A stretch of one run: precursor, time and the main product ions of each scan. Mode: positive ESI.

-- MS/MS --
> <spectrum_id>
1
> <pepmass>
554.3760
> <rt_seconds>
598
m/z|интенсивность
133.094|8
136.073|9
156.951|8
232.127|12
424.296|7
485.363|7
521.857|8
534.523|12
543.881|9
546.470|8
551.391|9
551.888|9
552.403|7
554.371|100

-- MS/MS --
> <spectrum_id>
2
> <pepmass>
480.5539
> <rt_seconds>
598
m/z|интенсивность
180.085|5
210.975|5
242.285|6
256.296|9
277.896|4
370.694|5
478.540|4
480.547|100

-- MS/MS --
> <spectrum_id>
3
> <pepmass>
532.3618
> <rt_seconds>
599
m/z|интенсивность
226.951|16
351.221|4
453.788|4
466.432|5
477.780|4
480.673|4
502.435|5
516.469|6
521.370|6
521.868|6
522.366|6
530.375|9
530.542|6
532.357|100

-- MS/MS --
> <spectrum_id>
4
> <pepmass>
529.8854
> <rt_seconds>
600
m/z|интенсивность
158.960|26
186.886|26
199.120|30
226.952|100
276.163|26
308.898|28
380.285|29
395.228|33
395.256|35
465.212|26
521.356|28
521.862|26
527.519|26
529.882|25

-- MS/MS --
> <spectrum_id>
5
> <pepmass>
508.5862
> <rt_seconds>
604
m/z|интенсивность
158.962|4
211.120|3
226.947|4
243.936|2
306.896|6
311.046|3
320.176|2
351.700|3
362.918|2
373.712|3
437.230|2
442.871|3
502.477|3
508.580|100

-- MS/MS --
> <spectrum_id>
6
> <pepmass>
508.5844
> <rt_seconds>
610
m/z|интенсивность
125.835|5
158.966|8
177.125|6
190.897|5
254.290|4
271.324|5
276.942|5
301.168|5
306.883|4
413.263|7
476.331|6
498.853|5
506.560|9
508.582|100

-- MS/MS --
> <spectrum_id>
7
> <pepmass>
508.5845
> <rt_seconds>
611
m/z|интенсивность
226.947|7
245.836|4
270.316|5
305.272|4
306.893|4
373.728|5
444.880|4
464.528|4
471.105|6
477.282|4
491.545|4
492.550|6
499.920|5
508.582|100

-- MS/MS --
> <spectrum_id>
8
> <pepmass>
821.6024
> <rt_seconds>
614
m/z|интенсивность
158.970|9
226.947|12
289.132|6
362.929|6
382.236|6
393.301|8
480.438|7
522.595|8
561.846|6
567.882|6
619.294|7
629.439|6
755.586|7
821.594|100

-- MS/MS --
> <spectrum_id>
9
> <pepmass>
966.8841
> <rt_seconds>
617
m/z|интенсивность
158.962|8
226.949|14
362.924|7
473.315|8
473.345|7
494.563|100
495.295|47
495.572|36
496.302|43
496.462|6
496.572|19
498.909|9
835.385|7
966.884|7

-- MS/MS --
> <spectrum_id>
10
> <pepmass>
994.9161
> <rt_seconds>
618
m/z|интенсивность
225.169|6
226.956|16
252.885|6
468.806|5
519.247|6
522.598|100
523.599|41
524.608|9
548.483|5
607.524|7
641.195|5
648.757|5
682.277|5
927.652|5

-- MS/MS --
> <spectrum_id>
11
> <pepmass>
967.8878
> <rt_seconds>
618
m/z|интенсивность
143.120|9
158.973|10
226.951|28
267.205|7
494.565|100
495.307|17
495.571|50
497.574|8
538.179|7
583.898|9
615.547|7
692.861|7
712.805|7
943.223|7

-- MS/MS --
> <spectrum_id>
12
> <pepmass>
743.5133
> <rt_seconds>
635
m/z|интенсивность
167.148|8
184.881|5
226.951|9
265.954|6
317.063|5
336.923|5
363.923|5
369.136|7
407.256|7
449.293|5
560.522|5
571.798|6
607.524|6
743.506|100

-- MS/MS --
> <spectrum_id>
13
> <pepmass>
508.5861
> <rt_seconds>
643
m/z|интенсивность
104.898|3
218.912|2
226.948|4
256.268|4
268.309|2
282.203|2
285.328|2
336.804|3
374.876|3
456.341|2
492.559|2
506.559|3
506.868|3
508.580|100

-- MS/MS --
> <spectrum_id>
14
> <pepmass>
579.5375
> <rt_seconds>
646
m/z|интенсивность
226.950|8
247.890|3
254.280|4
306.895|3
362.931|4
379.919|6
445.864|3
562.593|5
576.382|3
576.479|4
576.889|5
577.382|3
577.467|6
579.533|100

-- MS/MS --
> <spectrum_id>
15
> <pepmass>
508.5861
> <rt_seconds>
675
m/z|интенсивность
226.263|2
226.953|2
228.238|2
254.273|2
256.299|4
257.304|2
284.336|2
315.160|2
346.808|2
467.367|2
505.311|2
506.564|3
506.765|3
508.581|100

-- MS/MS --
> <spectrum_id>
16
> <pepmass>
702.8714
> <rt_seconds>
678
m/z|интенсивность
158.963|18
226.951|40
263.165|12
277.178|12
294.941|17
362.924|41
430.914|100
431.908|9
498.900|31
566.885|29
574.477|26
575.482|16
686.610|13
702.868|9

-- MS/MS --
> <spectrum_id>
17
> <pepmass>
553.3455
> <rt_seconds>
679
m/z|интенсивность
441.216|4
497.279|100
498.282|29
499.285|5
551.500|19

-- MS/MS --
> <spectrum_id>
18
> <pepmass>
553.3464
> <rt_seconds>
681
m/z|интенсивность
353.101|4
497.277|100
498.280|47
499.283|9
536.517|4
550.627|7
551.496|49
551.634|5

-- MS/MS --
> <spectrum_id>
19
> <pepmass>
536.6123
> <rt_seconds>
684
m/z|интенсивность
128.955|7
157.106|10
264.267|14
270.282|7
274.806|7
284.297|8
323.310|8
359.137|8
444.354|10
520.523|10
534.321|7
534.491|13
534.559|9
536.609|100

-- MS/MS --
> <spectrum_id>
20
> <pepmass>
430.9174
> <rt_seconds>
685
m/z|интенсивность
90.975|6
158.964|11
161.877|5
226.952|100
227.116|4
227.954|11
263.002|4
294.934|7
320.868|6
363.233|4

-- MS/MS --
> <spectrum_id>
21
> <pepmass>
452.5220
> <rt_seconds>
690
m/z|интенсивность
187.036|11
214.252|5
228.274|5
247.130|5
256.319|7
259.021|6
318.878|6
334.154|6
382.295|7
383.277|5
403.250|5
414.264|5
444.657|6
452.518|100

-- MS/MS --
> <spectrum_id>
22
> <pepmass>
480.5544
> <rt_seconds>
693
m/z|интенсивность
128.965|4
242.288|6
251.966|4
254.284|5
255.256|4
268.303|4
297.821|5
380.427|5
476.448|5
477.455|4
478.297|5
478.749|4
478.780|4
480.551|100

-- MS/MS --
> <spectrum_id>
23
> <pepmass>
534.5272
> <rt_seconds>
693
m/z|интенсивность
107.972|59
123.115|54
131.089|49
175.152|57
180.094|49
193.068|62
226.948|72
255.218|52
264.269|60
284.295|88
334.817|58
337.807|48
444.379|100
532.542|50

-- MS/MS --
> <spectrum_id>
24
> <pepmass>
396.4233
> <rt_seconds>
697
m/z|интенсивность
144.134|5
148.033|6
158.962|11
186.183|4
226.949|23
228.226|5
233.150|5
329.251|4
352.810|5
354.808|9
376.956|4
394.345|14
396.419|100

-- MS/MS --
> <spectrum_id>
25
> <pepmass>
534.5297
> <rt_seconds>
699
m/z|интенсивность
119.085|32
264.271|41
265.270|32
281.226|39
284.295|60
285.316|32
289.187|43
339.348|38
444.377|100
445.377|77
531.386|46
531.531|56
532.360|40
532.553|52

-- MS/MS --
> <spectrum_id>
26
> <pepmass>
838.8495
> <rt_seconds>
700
m/z|интенсивность
226.951|100
229.054|8
291.201|8
301.164|8
362.926|16
430.918|9
495.573|7
498.911|11
564.513|7
566.889|23
634.877|10
702.861|16
770.851|11
836.561|11

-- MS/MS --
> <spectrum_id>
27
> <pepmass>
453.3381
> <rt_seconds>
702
m/z|интенсивность
187.036|38
188.041|3
453.335|100

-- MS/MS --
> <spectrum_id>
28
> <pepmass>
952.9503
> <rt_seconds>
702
m/z|интенсивность
226.949|10
362.343|6
383.231|5
399.256|5
430.915|11
447.478|6
522.598|100
523.601|44
524.605|16
525.602|6
591.300|5
658.794|6
949.589|10
952.942|6

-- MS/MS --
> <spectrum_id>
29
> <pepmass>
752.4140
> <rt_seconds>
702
m/z|интенсивность
226.951|9
494.574|7
498.898|7
653.320|11
693.354|12
695.345|6
709.381|100
710.385|61
711.380|74
712.382|17
713.386|11
749.503|13
749.573|7
750.590|6

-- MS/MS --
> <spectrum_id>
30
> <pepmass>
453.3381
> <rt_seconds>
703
m/z|интенсивность
187.037|29
188.040|4
453.336|100

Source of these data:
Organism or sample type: Cyanobacteria
Acquired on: maXis
Preparation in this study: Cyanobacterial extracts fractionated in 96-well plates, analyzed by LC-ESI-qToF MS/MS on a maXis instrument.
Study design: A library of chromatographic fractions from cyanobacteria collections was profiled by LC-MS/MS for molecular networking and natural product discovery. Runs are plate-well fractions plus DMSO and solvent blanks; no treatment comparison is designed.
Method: LC-ESI-qToF MS/MS, maXis
Title: Cyanobacteria
